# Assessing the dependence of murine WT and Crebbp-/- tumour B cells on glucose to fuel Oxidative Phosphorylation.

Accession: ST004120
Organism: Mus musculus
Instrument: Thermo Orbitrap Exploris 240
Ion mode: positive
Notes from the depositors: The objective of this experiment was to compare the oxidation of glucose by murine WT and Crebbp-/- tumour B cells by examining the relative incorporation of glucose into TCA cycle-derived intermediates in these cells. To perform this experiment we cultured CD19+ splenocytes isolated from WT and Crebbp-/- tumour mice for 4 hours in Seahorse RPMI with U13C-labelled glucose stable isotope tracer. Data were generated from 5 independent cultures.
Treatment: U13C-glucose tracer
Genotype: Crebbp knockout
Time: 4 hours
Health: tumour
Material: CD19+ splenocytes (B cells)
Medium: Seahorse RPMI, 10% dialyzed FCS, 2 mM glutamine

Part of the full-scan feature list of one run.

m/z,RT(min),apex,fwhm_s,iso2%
486.281,6.18,1.0e5,11,-
318.155,6.18,4.7e4,20,-
173.117,6.18,4.7e4,15,-
291.069,6.20,6.7e4,19,-
242.158,6.22,5.8e4,19,-
154.086,6.22,5.7e4,8,-
317.154,6.22,5.1e4,11,-
271.227,6.22,4.7e4,28,-
139.018,6.23,6.8e4,58,-
92.071,6.23,5.0e4,14,-
405.191,6.23,5.0e4,11,-
406.203,6.23,4.8e4,11,-
272.222,6.23,4.7e4,10,-
146.081,6.25,3.1e5,10,-
163.116,6.25,1.8e5,5,-
401.195,6.25,7.6e4,16,-
170.092,6.25,5.4e4,15,-
186.076,6.25,5.2e4,18,-
135.067,6.25,5.2e4,20,-
527.157,6.25,5.1e4,17,-
316.285,6.25,4.9e4,17,-
434.168,6.26,6.9e4,7,-
579.688,6.26,6.4e4,10,-
228.232,6.26,5.0e4,42,-
547.701,6.28,7.7e4,6,-
339.170,6.28,6.1e4,18,-
388.342,6.28,5.1e4,31,-
349.994,6.28,4.9e4,11,-
264.159,6.28,4.8e4,8,-
160.133,6.29,9.0e5,4,-
118.086,6.29,7.9e5,11,-
315.159,6.29,7.8e5,12,-
425.179,6.29,3.2e5,12,-
503.124,6.29,2.0e5,11,-
368.600,6.29,7.7e4,9,-
299.258,6.29,6.9e4,16,-
475.143,6.29,6.3e4,12,-
338.342,6.29,6.1e4,8,-
323.175,6.31,2.8e5,7,-
204.123,6.31,1.8e5,6,-
505.120,6.31,7.3e4,11,-
283.165,6.31,6.2e4,14,-
468.390,6.31,4.9e4,21,-
122.081,6.32,9.8e5,4,-
474.144,6.32,9.6e4,7,-
314.179,6.32,5.4e4,12,-
340.619,6.32,5.2e4,13,-
212.089,6.34,6.2e5,11,-
292.036,6.34,2.9e5,13,-
276.196,6.34,2.7e5,272,-
333.169,6.36,9.8e5,7,6
393.169,6.36,2.0e5,7,-
718.023,6.36,1.7e5,9,-
294.134,6.36,5.9e4,13,-
283.263,6.36,5.0e4,20,-
439.602,6.36,4.9e4,6,-
163.116,6.37,5.9e5,7,-
716.026,6.37,1.3e5,9,-
229.122,6.37,1.2e5,12,-
294.033,6.37,1.1e5,13,-
335.128,6.37,1.0e5,9,-
722.017,6.37,8.0e4,8,-
380.337,6.37,6.1e4,29,-
199.108,6.37,5.2e4,15,-
316.069,6.39,6.0e4,27,-
125.071,6.39,5.2e4,14,-
869.154,6.39,4.7e4,6,-
165.055,6.40,4.2e5,9,-
136.076,6.40,1.3e5,10,-
79.452,6.42,7.0e4,6,-
213.105,6.42,6.0e4,10,-
147.044,6.42,4.8e4,7,-
118.086,6.43,7.3e5,8,-
222.112,6.43,2.6e5,577,-
193.095,6.43,1.2e5,15,-
102.091,6.43,8.6e4,19,-
552.559,6.43,4.9e4,14,-
79.230,6.45,1.2e5,7,-
212.052,6.45,1.1e5,24,-
212.118,6.45,5.3e4,9,-
123.044,6.45,5.0e4,10,-
212.114,6.46,6.8e4,11,-
122.081,6.48,9.0e5,6,-
177.043,6.48,4.8e5,9,-
79.452,6.48,1.3e5,4,-
872.077,6.48,1.3e5,17,-
122.097,6.49,4.6e5,26,-
162.116,6.49,2.3e5,9,-
137.116,6.49,5.3e4,6,-
554.556,6.49,5.1e4,9,-
103.039,6.51,2.1e5,11,-
874.074,6.51,1.5e5,17,-
364.552,6.51,5.8e4,15,-
79.008,6.52,2.0e5,6,-
873.075,6.52,1.5e5,17,-
79.674,6.52,1.0e5,6,-
312.547,6.52,6.7e4,15,-
549.065,6.52,5.4e4,14,-
472.556,6.52,4.9e4,12,-
557.053,6.54,7.1e4,11,-
416.557,6.54,6.9e4,13,-
786.165,6.54,6.4e4,10,-
554.057,6.56,3.3e5,17,-
162.117,6.56,2.4e5,7,-
198.089,6.56,2.1e5,9,-
420.551,6.56,9.6e4,10,-
101.060,6.57,1.6e5,12,-
392.052,6.57,7.3e4,9,-
310.550,6.57,5.5e4,10,-
172.152,6.57,5.0e4,39,-
526.432,6.57,4.9e4,31,-
162.119,6.57,4.7e4,8,-
161.137,6.59,9.0e5,8,-
186.124,6.59,6.9e5,52,-
181.038,6.59,4.1e5,9,-
553.059,6.59,3.5e5,17,-
501.054,6.59,1.7e5,10,-
79.674,6.59,1.7e5,4,-
232.044,6.59,7.9e4,10,-
443.058,6.59,6.7e4,11,-
421.549,6.59,6.1e4,15,-
471.557,6.59,5.2e4,10,-
285.047,6.60,8.8e5,10,-
707.076,6.60,7.6e5,10,-
283.050,6.60,5.5e5,10,-
287.044,6.60,5.3e5,11,-
721.056,6.60,5.1e5,9,-
444.057,6.60,4.2e5,11,-
79.230,6.60,3.8e5,10,-
552.060,6.60,3.5e5,15,-
79.008,6.60,3.2e5,6,-
79.452,6.60,3.1e5,9,-
605.063,6.60,2.6e5,13,-
499.057,6.60,2.6e5,10,-
445.055,6.60,2.4e5,15,-
658.067,6.60,2.4e5,7,-
391.054,6.60,1.9e5,9,-
662.061,6.60,1.7e5,9,-
497.060,6.60,1.6e5,9,-
419.552,6.60,1.5e5,14,-
656.070,6.60,1.5e5,6,-
78.786,6.60,1.5e5,10,-
339.048,6.60,1.3e5,12,-
875.072,6.60,1.3e5,16,-
442.060,6.60,1.2e5,8,-
604.065,6.60,9.6e4,14,-
603.067,6.60,9.2e4,9,-
503.051,6.60,8.8e4,9,-
450.048,6.60,8.7e4,13,-
337.051,6.60,8.2e4,5,-
870.080,6.60,7.7e4,13,-
230.047,6.60,5.9e4,10,-
473.554,6.60,5.7e4,8,-
311.549,6.60,5.4e4,12,-
234.041,6.60,5.1e4,6,-
367.547,6.60,5.0e4,6,-
291.038,6.60,4.8e4,7,-
336.053,6.62,8.4e5,11,-
146.118,6.62,8.1e5,10,-
342.044,6.62,5.4e5,11,-
446.054,6.62,5.2e5,13,61
716.061,6.62,3.8e5,13,-
607.060,6.62,2.6e5,11,49
289.041,6.62,2.3e5,9,-
660.064,6.62,2.2e5,10,-
393.051,6.62,2.1e5,9,-
555.056,6.62,2.0e5,19,-
606.062,6.62,1.8e5,16,-
418.554,6.62,1.7e5,11,-
417.555,6.62,1.7e5,7,-
723.053,6.62,1.2e5,8,-
344.041,6.62,1.1e5,12,-
395.048,6.62,1.0e5,8,-
389.057,6.62,9.6e4,8,-
664.058,6.62,7.7e4,12,-
495.063,6.62,6.6e4,7,-
182.190,6.62,6.6e4,36,-
79.896,6.62,6.2e4,8,-
611.055,6.62,6.0e4,6,-
341.045,6.62,5.9e4,13,-
366.549,6.62,5.5e4,16,-
553.558,6.62,5.0e4,14,-
551.062,6.63,2.5e5,15,-
550.063,6.63,2.1e5,11,-
871.079,6.63,9.0e4,17,-
160.129,6.63,5.7e4,8,-
365.550,6.65,8.3e4,13,-
218.033,6.65,6.6e4,6,-
144.066,6.65,5.0e4,61,-
166.053,6.68,2.2e5,7,-
406.222,6.68,6.6e4,36,-
345.003,6.68,5.4e4,24,-
720.020,6.70,1.5e5,6,-
716.026,6.70,1.3e5,6,-
335.128,6.70,1.1e5,4,-
229.122,6.70,9.8e4,6,-
714.029,6.70,9.4e4,4,-
290.003,6.70,6.4e4,6,-
337.125,6.70,6.2e4,6,-
871.152,6.70,5.8e4,7,-
